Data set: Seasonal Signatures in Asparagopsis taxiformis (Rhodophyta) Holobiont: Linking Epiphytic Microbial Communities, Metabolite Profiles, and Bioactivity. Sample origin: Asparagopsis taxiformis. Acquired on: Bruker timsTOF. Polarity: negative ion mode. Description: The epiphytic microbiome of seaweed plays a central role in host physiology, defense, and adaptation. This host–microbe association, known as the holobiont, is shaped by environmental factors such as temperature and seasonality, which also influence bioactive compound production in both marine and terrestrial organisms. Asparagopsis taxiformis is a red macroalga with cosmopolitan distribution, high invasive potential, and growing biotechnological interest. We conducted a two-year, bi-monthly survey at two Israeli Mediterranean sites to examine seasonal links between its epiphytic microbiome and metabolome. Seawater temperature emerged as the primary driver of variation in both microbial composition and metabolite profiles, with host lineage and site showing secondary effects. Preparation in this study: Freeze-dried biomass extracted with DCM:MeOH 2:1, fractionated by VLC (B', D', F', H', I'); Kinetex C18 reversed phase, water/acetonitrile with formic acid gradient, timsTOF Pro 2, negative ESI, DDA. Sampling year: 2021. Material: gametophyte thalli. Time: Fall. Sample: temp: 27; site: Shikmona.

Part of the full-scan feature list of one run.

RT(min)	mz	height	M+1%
1.75	143.916	2.3e3	-
1.80	256.891	1.4e3	-
1.87	100.973	1.5e3	-
1.87	114.934	1.4e3	-
1.88	255.233	1.4e3	-
1.88	234.976	1.2e3	-
2.09	100.973	1.4e3	-
2.19	156.943	2.0e3	-
2.19	280.906	1.4e3	-
2.29	134.923	1.5e3	-
2.29	234.976	1.3e3	-
2.35	195.906	1.2e3	-
2.36	255.233	1.4e3	-
2.48	280.905	1.4e3	-
2.50	114.934	1.6e3	-
2.59	100.973	1.2e3	-
2.69	134.924	1.4e3	-
3.12	294.904	1.3e3	-
3.56	134.924	1.4e3	-
3.65	162.960	1.3e3	-
3.68	116.950	1.4e3	-
3.68	264.925	1.0e3	-
3.87	306.898	1.7e3	-
3.99	134.923	1.3e3	-
3.99	262.907	1.2e3	-
4.08	255.233	1.3e3	-
4.16	288.887	2.1e3	-
4.20	262.907	1.4e3	-
4.21	246.930	1.9e3	-
4.21	264.926	1.3e3	-
4.23	176.895	1.7e3	-
4.23	310.878	1.1e3	-
4.25	272.884	1.6e3	-
4.28	204.971	1.2e3	-
4.35	195.906	2.6e3	-
4.42	350.870	1.6e3	-
4.49	144.965	1.2e3	-
4.54	262.908	1.5e3	-
4.56	244.875	1.4e3	-
4.63	143.108	1.3e3	-
4.69	255.233	1.1e3	-
4.75	262.908	1.4e3	-
4.80	414.683	2.4e3	-
4.80	416.681	1.8e3	-
4.80	412.685	1.6e3	-
4.90	310.878	1.5e3	-
5.07	174.056	1.6e3	-
5.07	138.910	1.3e3	-
5.11	144.965	1.5e3	-
5.14	299.045	2.6e3	-
5.17	411.113	2.7e3	-
5.21	182.989	1.5e3	-
5.24	329.233	2.7e3	-
5.31	143.916	1.5e3	-
5.33	407.017	1.3e3	-
5.35	114.934	2.8e3	-
5.35	301.052	2.3e3	-
5.35	339.003	2.1e3	-
5.39	156.943	1.4e3	-
5.41	166.957	1.2e3	-
5.43	480.174	2.7e3	-
5.47	461.115	2.6e3	-
5.47	118.927	1.5e3	-
5.54	329.233	2.2e3	-
5.56	299.163	2.0e3	-
5.63	246.943	1.3e3	-
5.65	306.897	1.3e3	-
5.66	536.584	2.7e3	-
5.66	544.576	2.3e3	-
5.70	270.942	1.2e3	-
5.77	161.100	1.5e3	-
5.77	246.930	1.4e3	-
5.78	204.913	2.7e3	-
5.80	156.943	1.4e3	-
5.82	172.843	1.1e3	-
5.82	255.233	1.0e3	-
5.85	102.056	1.6e3	-
5.87	465.173	2.1e3	-
5.89	195.906	1.3e3	-
5.90	288.887	1.6e3	-
5.90	143.916	1.4e3	-
5.90	184.968	1.2e3	-
5.95	166.957	1.5e3	-
5.99	144.976	2.5e3	-
6.01	440.860	2.4e3	-
6.01	434.844	1.4e3	-
6.02	100.986	2.9e3	-
6.02	350.870	2.0e3	-
6.02	416.841	1.6e3	-
6.04	125.024	2.2e3	-
6.04	244.875	2.0e3	-
6.04	237.098	1.6e3	-
6.04	506.832	1.4e3	-
6.06	310.878	2.0e3	-
6.08	162.960	2.9e3	-
6.08	184.968	1.4e3	-
6.08	246.942	1.1e3	-
6.09	227.129	2.7e3	-
6.11	209.155	2.6e3	-
6.11	118.927	1.5e3	-
6.13	138.910	1.9e3	-
6.15	499.222	2.3e3	-
6.17	569.263	2.2e3	-
6.19	352.863	1.3e3	-
6.24	244.906	2.0e3	-
6.24	241.217	1.6e3	-
6.26	328.168	2.9e3	-
6.26	288.888	1.2e3	-
6.29	118.927	1.7e3	-
6.29	156.943	1.1e3	-
6.32	178.903	1.7e3	-
6.34	204.970	1.3e3	-
6.41	216.103	2.2e3	-
6.43	156.921	1.2e3	-
6.48	353.200	1.8e3	-
6.48	338.234	1.5e3	-
6.48	327.219	1.5e3	-
6.51	543.258	1.8e3	-
6.51	329.289	1.1e3	-
6.55	551.252	2.1e3	-
6.57	364.216	2.7e3	-
6.61	256.125	2.6e3	-
6.61	717.175	2.2e3	-
6.63	733.175	2.3e3	-
6.63	617.273	2.1e3	-
6.63	299.045	1.9e3	-
6.66	145.051	2.4e3	-
6.71	389.198	2.4e3	-
6.73	637.164	1.8e3	-
6.77	473.327	1.7e3	-
6.77	236.105	1.1e3	-
6.79	597.233	2.9e3	-
6.79	735.192	2.2e3	-
6.81	431.220	2.3e3	-
6.86	759.192	2.2e3	-
6.88	589.246	2.8e3	-
6.93	688.183	1.7e3	-
6.95	473.327	2.5e3	-
6.95	635.195	2.0e3	-
6.95	596.356	1.9e3	-
6.95	435.143	1.7e3	-
6.95	633.194	1.7e3	-
6.98	373.203	2.5e3	-
6.98	318.218	2.1e3	-
7.03	705.212	2.4e3	-
7.03	172.843	1.6e3	-
7.05	362.110	1.9e3	-
7.05	299.044	1.7e3	-
7.08	593.238	1.9e3	-
7.10	274.181	2.7e3	-
7.15	695.202	1.3e3	-
7.18	635.226	1.9e3	-
7.18	615.237	1.7e3	-
7.20	576.330	2.7e3	-
7.20	235.134	1.9e3	-
7.20	359.262	1.3e3	-
7.25	449.159	1.4e3	-
7.30	469.283	2.4e3	-
7.30	319.230	1.9e3	-
7.30	591.296	1.9e3	-
7.32	334.896	1.6e3	-
7.34	294.904	1.8e3	-
7.34	140.978	1.4e3	-
7.36	114.934	1.6e3	-
7.42	520.304	1.7e3	-
7.45	485.157	2.4e3	-
7.45	463.175	2.3e3	-
7.45	179.056	2.3e3	-
7.45	291.164	2.2e3	-
7.45	144.965	1.4e3	-
7.47	435.312	2.8e3	-
7.47	457.236	2.2e3	-
7.47	528.309	1.8e3	-
7.47	285.244	1.7e3	-
7.47	737.336	1.5e3	-
7.49	333.220	2.0e3	-
7.49	760.269	1.7e3	-
7.51	721.345	2.7e3	-
7.53	371.316	2.1e3	-
7.56	485.328	2.6e3	-
7.59	393.232	2.7e3	-
7.61	370.298	1.5e3	-
7.63	204.913	1.4e3	-
7.63	100.986	1.3e3	-
7.65	530.370	2.2e3	-
7.65	334.897	2.2e3	-
7.65	661.285	1.7e3	-
7.65	144.965	1.5e3	-
7.67	465.358	2.1e3	-
7.71	371.317	3.0e3	-
7.71	466.294	2.8e3	-
7.71	604.360	2.2e3	-
7.71	251.202	2.1e3	-
7.71	243.197	1.6e3	-
7.71	718.313	1.1e3	-
7.73	419.247	2.0e3	-
7.75	443.353	2.9e3	-
7.75	547.337	2.7e3	-
7.75	705.419	2.5e3	-
7.75	681.374	2.2e3	-
